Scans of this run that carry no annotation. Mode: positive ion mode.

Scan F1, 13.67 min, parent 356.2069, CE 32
strong (>30%): 84.9603 86.0969 134.1173 162.1146 165.0922 202.8727

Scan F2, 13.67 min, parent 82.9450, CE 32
strong (>30%): 55.0547 56.0499

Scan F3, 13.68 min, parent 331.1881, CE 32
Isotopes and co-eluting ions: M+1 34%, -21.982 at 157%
strong (>30%): 331.1916
medium (5-30%): 98.9844 174.9926
weak (<5%): 58.9599 83.0866 172.0796

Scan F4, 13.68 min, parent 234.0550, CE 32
strong (>30%): 55.9347 72.9373 90.9477 145.0495 174.0516 202.0473
medium (5-30%): 67.0244 71.9295 80.9482 84.9595 89.9397 99.0434 100.0837 102.9484 105.9357 116.9640 128.9631 142.9800 143.9866 144.9581 145.9673 156.0418 158.9738 165.9911 173.0479 201.0458 219.9762 220.0285

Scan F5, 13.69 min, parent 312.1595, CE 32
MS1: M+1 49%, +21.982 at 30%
strong (>30%): 112.0759 169.0650 227.0706 312.1588
medium (5-30%): 69.0701 131.0496 141.0701 164.1068 197.0596 199.0756 295.0558
weak (<5%): 84.0807 86.0967 161.0600 299.0632

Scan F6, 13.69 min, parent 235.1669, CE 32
strong (>30%): 57.0703 84.9596 106.9636 140.8955 145.0178 149.0234 158.9054 163.0274 176.9165 179.1064 189.0432 203.0560 206.9266 207.0581 220.9046 224.9400
medium (5-30%): 100.9901 104.9473 130.9793 140.0303 188.9155 188.9706 189.0823 202.9835 221.0283

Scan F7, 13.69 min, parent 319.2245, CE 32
strong (>30%): 202.8736 218.8678 220.8841 319.2233
medium (5-30%): 51.9404 67.9347 84.9377 84.9595 102.9483 201.8657 203.8795 219.8734 221.8843 230.8721 234.9015 304.9421
weak (<5%): 161.0126 216.8899 245.1068 259.1195 287.1571

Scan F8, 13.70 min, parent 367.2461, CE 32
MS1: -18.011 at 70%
strong (>30%): 63.9963 72.9357 80.9476 279.0982 335.2142

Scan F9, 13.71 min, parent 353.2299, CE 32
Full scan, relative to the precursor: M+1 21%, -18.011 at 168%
strong (>30%): 353.2313
weak (<5%): 80.9481 99.9526 241.1134 324.9538 335.2069

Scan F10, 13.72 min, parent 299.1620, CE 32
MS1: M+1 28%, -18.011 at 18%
strong (>30%): 299.1579
medium (5-30%): 255.8627 283.0437 285.0307
weak (<5%): 60.0081 81.0694 84.9596 167.9039 240.1238 253.8461 254.8574 271.8593 272.8599 281.0504 285.8616

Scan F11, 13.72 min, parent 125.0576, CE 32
strong (>30%): 92.9025 108.9415 110.9567 111.0233
medium (5-30%): 61.9283 62.9361 69.0341 78.9310 79.9389 91.9409 92.9490 93.0125 95.9336 96.9412 97.0640 104.9482 110.9133 111.9643 122.9573 125.0583
weak (<5%): 69.0441 74.9310 79.0537 84.0435 106.9633 107.0854

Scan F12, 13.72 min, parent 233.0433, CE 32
strong (>30%): 155.0379 173.0486 201.0452
medium (5-30%): 56.9651 84.9597 99.0806 100.9913 183.0332 187.0009 189.0166 191.0598 205.0106 219.0285 219.0614
weak (<5%): 115.0065 127.0078 145.0180 156.9911 171.0067 175.0009 187.0647

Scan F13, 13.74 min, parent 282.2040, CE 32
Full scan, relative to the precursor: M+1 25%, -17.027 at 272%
strong (>30%): 250.1776
medium (5-30%): 84.9593 200.2016

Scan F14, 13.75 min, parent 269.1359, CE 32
strong (>30%): 84.9599 173.0486 210.9358 228.9463 255.1278
medium (5-30%): 80.9477 95.0856 121.1007 135.1151 166.9462 175.0451 182.9386 183.9111 193.0576 196.9196 204.8936 222.9005 233.0714 237.0763 240.9126 240.9646 251.0854 251.1983 255.9707

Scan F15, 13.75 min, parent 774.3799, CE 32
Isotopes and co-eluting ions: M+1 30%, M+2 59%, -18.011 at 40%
strong (>30%): 69.0680 302.8322 439.9213 598.8942

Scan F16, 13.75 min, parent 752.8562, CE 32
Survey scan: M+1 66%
strong (>30%): 57.1253 72.8152 78.3073 302.7895

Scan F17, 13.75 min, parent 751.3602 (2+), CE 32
strong (>30%): 439.9194 598.8972
medium (5-30%): 181.3572 262.5691 320.2141 445.2871

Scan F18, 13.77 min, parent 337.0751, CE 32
strong (>30%): 127.0369 337.0779
medium (5-30%): 129.0524

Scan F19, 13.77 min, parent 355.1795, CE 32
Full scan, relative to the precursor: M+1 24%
strong (>30%): 84.9599 100.9913 146.9967 159.1181 219.0910 255.0910 355.1774
medium (5-30%): 80.9478 82.9452 95.0868 119.0021 145.1005 147.1178 161.1328 165.0087 173.1308 201.0790 213.1642 282.8352 293.1440 326.8786 341.1598

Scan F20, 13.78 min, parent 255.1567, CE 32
strong (>30%): 84.9598 208.9783 213.0107 222.9946 241.0042
medium (5-30%): 80.9481 125.0262 139.0738 146.9789 164.9890 166.9459 168.9237 176.9889 183.0006 183.9131 186.9356 190.9673 194.9998 196.9194 196.9570 203.9391 211.0279 225.0431 226.9805 227.0279 231.0220 240.9387 255.1568

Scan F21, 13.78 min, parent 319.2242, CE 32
strong (>30%): 202.8734 218.8679 220.8841 304.9422
medium (5-30%): 51.9403 60.0447 67.9353 80.9479 84.9377 84.9599 102.9477 161.0118 184.8651 201.8663 203.8805 216.8872 219.8743 221.8868 230.8675 234.8998 242.9054 259.1212 287.1582 301.2934 305.9471
weak (<5%): 217.8581 218.9153 254.1638

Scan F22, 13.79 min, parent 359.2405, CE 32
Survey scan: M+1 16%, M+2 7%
strong (>30%): 359.2402
weak (<5%): 53.9925 82.9452 133.1368 341.2148 344.8990

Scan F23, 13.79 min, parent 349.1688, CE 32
strong (>30%): 84.9598 317.1421 335.1530
medium (5-30%): 102.9703 272.9805
weak (<5%): 279.0881

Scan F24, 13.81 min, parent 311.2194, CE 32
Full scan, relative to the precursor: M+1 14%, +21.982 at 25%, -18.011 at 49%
strong (>30%): 311.2200
weak (<5%): 57.0702 79.0548 80.9480 82.9454 84.9598 91.0564 96.9376 146.9751 202.8736 208.8840 218.8685 225.0395 227.0669 293.2133 296.9154

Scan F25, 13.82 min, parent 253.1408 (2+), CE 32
strong (>30%): 98.9845 141.0546 197.1180
medium (5-30%): 57.0704 84.9602 151.4519 175.0052

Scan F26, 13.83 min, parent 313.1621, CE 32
strong (>30%): 91.0543 299.0615 313.1588
medium (5-30%): 80.9478 149.0235 281.0500 283.0310 295.2248 296.9531 297.0423 299.1275
weak (<5%): 71.0857 81.0699 84.9593 95.0862 113.0955 183.9540 202.8732 220.8838 265.0190 266.8735 277.1000 277.2180 284.9344 302.7713

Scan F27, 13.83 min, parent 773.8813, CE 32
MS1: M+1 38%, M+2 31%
strong (>30%): 80.8236 93.9553 140.0068 183.5379

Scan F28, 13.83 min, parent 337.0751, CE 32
strong (>30%): 337.0750
medium (5-30%): 218.8680 220.8833
weak (<5%): 67.9347 83.9297 84.9594 127.0365 139.0726 190.8734 201.8669 202.8738 203.8820 208.8843 219.8755 230.8692 234.9026 248.8825 258.8610 276.8745 290.9598 291.1097 304.9402 308.8914 308.9703 322.9257 323.1437

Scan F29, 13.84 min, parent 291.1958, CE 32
strong (>30%): 218.8687 249.1851
medium (5-30%): 72.9373 84.9379 84.9591 176.0793 190.8708 201.8656 202.8728 208.8852 219.8728 220.8842 232.8861 259.1077 263.0946 263.8255 276.9434 277.1109
weak (<5%): 236.8769 249.2288 261.8957

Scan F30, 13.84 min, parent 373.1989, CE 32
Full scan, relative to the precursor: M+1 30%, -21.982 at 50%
strong (>30%): 80.9472 327.1033 345.1097
medium (5-30%): 101.9567

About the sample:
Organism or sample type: Homo sapiens
Acquired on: Thermo Q Exactive HF-X Orbitrap
Material: NIST SRM 1950 blood plasma
Run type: standard
Sample: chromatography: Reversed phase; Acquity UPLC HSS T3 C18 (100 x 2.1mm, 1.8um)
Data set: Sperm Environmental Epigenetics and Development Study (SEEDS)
